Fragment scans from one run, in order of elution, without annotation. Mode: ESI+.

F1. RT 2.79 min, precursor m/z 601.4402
strong, above 25% of base peak at m/z 601.436.
weak, below 25% at m/z 592.924 133.083 540.214 89.061 591.341 584.439 177.109 309.198 256.293 599.516 541.223 311.203 265.165.

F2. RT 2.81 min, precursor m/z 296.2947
strong, above 25% of base peak at m/z 149.023 296.295.
weak, below 25% at m/z 279.159 205.085.

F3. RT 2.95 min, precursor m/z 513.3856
strong, above 25% of base peak at m/z 513.388 504.876.
weak, below 25% at m/z 240.233 256.298 384.235 177.110 496.392 323.198 392.739 257.301 327.195 89.059 496.358 393.268.

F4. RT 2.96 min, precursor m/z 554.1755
strong, above 25% of base peak at m/z 371.099 355.069 554.180.
weak, below 25% at m/z 223.062 281.051 266.995 537.441 207.038 297.087 519.135 537.170 537.421.

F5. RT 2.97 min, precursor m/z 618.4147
strong, above 25% of base peak at m/z 618.406 256.299.
weak, below 25% at m/z 339.288 600.411 477.387 229.146 390.278 600.396 488.410 280.148 280.128 600.360 334.150 477.355.

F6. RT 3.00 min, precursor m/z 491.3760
strong, above 25% of base peak at m/z 491.376 482.863 474.317.
weak, below 25% at m/z 418.250 362.219 448.282 362.179 473.350 133.086 89.061 313.306 456.347 306.129 256.306.

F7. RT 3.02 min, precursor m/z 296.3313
strong, above 25% of base peak at m/z 149.023 296.331.
weak, below 25% at m/z 279.160 205.086.

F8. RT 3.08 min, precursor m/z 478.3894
strong, above 25% of base peak at m/z 478.392 88.113.

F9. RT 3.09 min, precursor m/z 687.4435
strong, above 25% of base peak at m/z 687.447 678.928.
weak, below 25% at m/z 392.280 615.852 297.331 678.962 165.086 409.321 409.291 627.009 279.150 273.223 256.301 255.152.

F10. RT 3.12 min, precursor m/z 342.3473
strong, above 25% of base peak at m/z 301.141 296.294 324.364.
weak, below 25% at m/z 59.063 325.305.

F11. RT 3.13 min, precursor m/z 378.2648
strong, above 25% of base peak at m/z 100.112 361.335.
weak, below 25% at m/z 360.338 279.092 257.970 343.197 360.318 83.092 361.110 343.277 218.050 360.241 325.293 256.965.

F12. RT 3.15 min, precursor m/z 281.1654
strong, above 25% of base peak at m/z 151.027 150.026 149.022.
weak, below 25% at m/z 281.167 207.092 206.087 205.088.

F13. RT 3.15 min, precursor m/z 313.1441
strong, above 25% of base peak at m/z 149.023 91.055 313.142 205.085.
weak, below 25% at m/z 295.298 219.086 281.252 253.151.

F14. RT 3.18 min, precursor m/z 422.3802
strong, above 25% of base peak at m/z 405.359 422.385.
weak, below 25% at m/z 59.065 387.332 404.354 405.281 195.123 133.082 89.062.

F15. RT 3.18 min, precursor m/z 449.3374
strong, above 25% of base peak at m/z 367.281 449.341 389.265.
weak, below 25% at m/z 59.063 104.992 315.228.

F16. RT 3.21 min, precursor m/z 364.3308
strong, above 25% of base peak at m/z 329.296 347.308 323.229.
weak, below 25% at m/z 149.023 364.330 150.027 255.256 57.073 327.283 254.257 296.294 253.251 328.289 248.135.

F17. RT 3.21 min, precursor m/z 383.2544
strong, above 25% of base peak at m/z 383.256 323.226 301.142.
weak, below 25% at m/z 309.207.

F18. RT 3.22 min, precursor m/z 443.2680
strong, above 25% of base peak at m/z 443.268 309.212 323.227 383.248.
weak, below 25% at m/z 408.257.

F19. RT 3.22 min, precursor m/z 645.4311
strong, above 25% of base peak at m/z 301.141 645.435.
weak, below 25% at m/z 367.284 301.070.

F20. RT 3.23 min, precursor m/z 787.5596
strong, above 25% of base peak at m/z 787.563 443.267.
weak, below 25% at m/z 727.556 309.208 653.503 727.518 383.252 635.477 667.518 401.250 475.296 667.496 503.220.

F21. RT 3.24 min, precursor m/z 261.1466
strong, above 25% of base peak at m/z 98.979 148.106 261.144 160.036.
weak, below 25% at m/z 244.193 160.049 158.993 140.006.

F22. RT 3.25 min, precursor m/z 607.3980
strong, above 25% of base peak at m/z 607.394 301.143 329.244.
weak, below 25% at m/z 323.229 547.255 329.334 313.282 329.344.

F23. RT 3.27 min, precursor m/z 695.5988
strong, above 25% of base peak at m/z 351.307 580.537.
weak, below 25% at m/z 695.606 350.301 635.412 368.283.

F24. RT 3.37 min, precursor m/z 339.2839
strong, above 25% of base peak at m/z 339.285.
weak, below 25% at m/z 256.963 98.975 60.081 59.063 321.306 310.320 60.063 172.944 278.929 256.125 55.060 84.084 93.072.

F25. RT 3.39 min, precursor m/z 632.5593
strong, above 25% of base peak at m/z 270.315 242.284 632.567.
weak, below 25% at m/z 354.354 354.370 349.225 469.385 354.389.

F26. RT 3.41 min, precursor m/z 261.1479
strong, above 25% of base peak at m/z 98.981 99.977 140.001 158.997 121.030.
weak, below 25% at m/z 159.040 98.973 226.150 219.091 201.114 160.002.

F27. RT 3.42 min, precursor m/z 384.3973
strong, above 25% of base peak at m/z 367.359 366.376 302.144 352.355.
weak, below 25% at m/z 59.062 366.328 288.939 326.344 338.383 123.111 349.341 88.116 310.307 111.118.

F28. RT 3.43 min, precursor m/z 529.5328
strong, above 25% of base peak at m/z 256.263 529.532.

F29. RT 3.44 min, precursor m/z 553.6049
strong, above 25% of base peak at m/z 270.315.
weak, below 25% at m/z 553.601.

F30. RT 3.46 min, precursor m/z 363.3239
strong, above 25% of base peak at m/z 363.324 251.195.
weak, below 25% at m/z 149.021 209.153 346.291 247.133 139.071 328.295 127.072 251.057.

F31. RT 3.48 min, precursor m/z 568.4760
strong, above 25% of base peak at m/z 568.479 285.298 551.445 284.294.
weak, below 25% at m/z 298.307 270.321 298.328 298.288 133.084.

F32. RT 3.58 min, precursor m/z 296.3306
strong, above 25% of base peak at m/z 149.023 296.330.
weak, below 25% at m/z 279.160 205.086.

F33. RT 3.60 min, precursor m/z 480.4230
strong, above 25% of base peak at m/z 480.419 463.401.
weak, below 25% at m/z 88.114 167.994 281.045 89.116 462.250 89.060 133.083 339.285 313.307.

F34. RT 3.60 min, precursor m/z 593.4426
strong, above 25% of base peak at m/z 593.441 296.333.
weak, below 25% at m/z 584.929 133.086 298.310 89.060 296.289 177.110 576.424 177.121.

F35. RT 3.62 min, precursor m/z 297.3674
strong, above 25% of base peak at m/z 150.026 149.023 280.162.
weak, below 25% at m/z 206.089 205.083 256.267.

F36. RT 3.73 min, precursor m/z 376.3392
strong, above 25% of base peak at m/z 341.305 359.316.
weak, below 25% at m/z 376.342 267.268 285.281.

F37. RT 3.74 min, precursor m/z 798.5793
strong, above 25% of base peak at m/z 391.285.
weak, below 25% at m/z 798.586 149.023 279.159.

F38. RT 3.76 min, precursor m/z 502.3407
strong, above 25% of base peak at m/z 401.219 457.290 467.370 457.272 345.161 401.241.
weak, below 25% at m/z 485.322 359.209 485.361 292.206 111.094 229.142 88.110.

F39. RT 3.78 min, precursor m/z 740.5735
strong, above 25% of base peak at m/z 284.294 740.576.

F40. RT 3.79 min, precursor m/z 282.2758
strong, above 25% of base peak at m/z 151.025 152.032 150.023 180.980 265.174 149.024.
weak, below 25% at m/z 264.268 208.092 207.093 181.101 206.085 222.027 69.072 83.088.

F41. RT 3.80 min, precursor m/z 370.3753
strong, above 25% of base peak at m/z 59.063 352.356 352.390 353.346 352.405.
weak, below 25% at m/z 325.327 254.288 312.323 58.066 338.342 335.304 310.294 88.113 177.164.

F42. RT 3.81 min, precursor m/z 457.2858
strong, above 25% of base peak at m/z 457.287 401.222.
weak, below 25% at m/z 345.161 289.092 397.292 323.233.

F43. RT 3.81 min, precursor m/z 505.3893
strong, above 25% of base peak at m/z 505.390 496.871.
weak, below 25% at m/z 503.320 488.353 221.138 133.086 89.061 488.380 442.993.

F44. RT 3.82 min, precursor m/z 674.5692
strong, above 25% of base peak at m/z 284.294 284.330.
weak, below 25% at m/z 674.574 657.526.

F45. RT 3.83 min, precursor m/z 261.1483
strong, above 25% of base peak at m/z 98.976 220.092 99.979 160.033 159.996 158.997.
weak, below 25% at m/z 226.167.

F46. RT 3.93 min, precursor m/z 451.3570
strong, above 25% of base peak at m/z 59.063 284.334 60.083.
weak, below 25% at m/z 60.068 434.410 251.038 433.388 140.151 123.119 149.059 434.207.

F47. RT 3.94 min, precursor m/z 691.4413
strong, above 25% of base peak at m/z 413.264 301.140.

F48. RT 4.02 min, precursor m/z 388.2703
strong, above 25% of base peak at m/z 371.315 388.267 129.054.
weak, below 25% at m/z 259.189 241.178 147.064 111.043 101.058.

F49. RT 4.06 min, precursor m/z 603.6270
strong, above 25% of base peak at m/z 284.331 603.630.
weak, below 25% at m/z 415.333 545.406.

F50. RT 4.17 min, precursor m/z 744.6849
strong, above 25% of base peak at m/z 354.410.
weak, below 25% at m/z 744.690 284.333 354.338.

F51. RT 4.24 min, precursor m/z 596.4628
strong, above 25% of base peak at m/z 284.333.
weak, below 25% at m/z 285.336 579.481.

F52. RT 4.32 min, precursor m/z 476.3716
strong, above 25% of base peak at m/z 476.376 459.278 459.322.
weak, below 25% at m/z 309.283 177.109 88.117 285.342 86.072 441.321 89.063 284.338 325.226 129.051 126.017.

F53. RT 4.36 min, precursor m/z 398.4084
strong, above 25% of base peak at m/z 398.404 340.360.
weak, below 25% at m/z 381.355 59.064 381.374 363.364 380.376 366.367 338.331 284.300 380.399 256.271 339.311.

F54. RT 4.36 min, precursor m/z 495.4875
strong, above 25% of base peak at m/z 495.486 477.477.
weak, below 25% at m/z 413.265 478.463 437.429 434.468 477.219 460.460 210.184 268.295.

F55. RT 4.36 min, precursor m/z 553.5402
strong, above 25% of base peak at m/z 495.489.
weak, below 25% at m/z 553.540 477.476 536.462.

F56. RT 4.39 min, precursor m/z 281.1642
strong, above 25% of base peak at m/z 151.027 150.025 149.022.
weak, below 25% at m/z 207.089 281.167 206.088 205.086 122.031.

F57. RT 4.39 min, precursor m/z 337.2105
strong, above 25% of base peak at m/z 59.063.
weak, below 25% at m/z 279.088.

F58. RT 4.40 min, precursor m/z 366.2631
strong, above 25% of base peak at m/z 88.113 366.264.
weak, below 25% at m/z 348.329.

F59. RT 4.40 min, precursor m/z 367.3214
strong, above 25% of base peak at m/z 88.112 89.116.
weak, below 25% at m/z 349.334 322.312 280.100.

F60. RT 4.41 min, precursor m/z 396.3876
strong, above 25% of base peak at m/z 396.388 338.341.
weak, below 25% at m/z 59.063 326.344 379.353 254.289 326.329 336.356 378.371 127.036 284.164 368.343 354.292 379.305.

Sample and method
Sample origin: Mus musculus
Time: 16 weeks of age
Strain: C57BL/6
Treatment: high-fat diet
Material: dorsal root ganglia
Data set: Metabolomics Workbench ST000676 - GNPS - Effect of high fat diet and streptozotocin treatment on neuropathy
